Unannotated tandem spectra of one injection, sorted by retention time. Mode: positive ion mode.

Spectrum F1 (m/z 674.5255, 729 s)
[283.2615, 32]
[284.2663, 21]
[285.2680, 21]
[311.2942, 18]
[312.2971, 26]
[313.3002, 16]
[671.6246, 14]
[674.5273, 100]

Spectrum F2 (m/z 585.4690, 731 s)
[326.3032, 1]
[583.4530, 3]
[585.4690, 100]

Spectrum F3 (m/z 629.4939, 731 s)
[255.2319, 4]
[283.2623, 59]
[284.2635, 19]
[311.2950, 4]
[370.3300, 19]
[371.3342, 6]
[626.5718, 11]
[627.5736, 9]
[629.4944, 100]

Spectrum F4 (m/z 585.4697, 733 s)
[311.2863, 5]
[326.3026, 10]
[585.4692, 100]

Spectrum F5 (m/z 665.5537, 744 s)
[283.2627, 100]
[284.2653, 9]
[309.2785, 7]
[311.2941, 93]
[312.2991, 10]
[663.5480, 6]
[665.5577, 5]

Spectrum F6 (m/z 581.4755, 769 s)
[164.9206, 7]
[579.6598, 5]
[581.4748, 100]

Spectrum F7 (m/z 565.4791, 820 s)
[564.6432, 5]
[565.4778, 100]

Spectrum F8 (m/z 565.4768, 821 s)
[564.4344, 2]
[564.6414, 3]
[565.4771, 100]

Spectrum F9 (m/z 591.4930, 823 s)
[591.4932, 100]

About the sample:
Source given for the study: Homo sapiens
Acquired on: maXis
Preparation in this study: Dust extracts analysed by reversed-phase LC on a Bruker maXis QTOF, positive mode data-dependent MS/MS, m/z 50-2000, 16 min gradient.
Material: child mattress dust
Health: no asthma
Study: Mattress Dust
MassIVE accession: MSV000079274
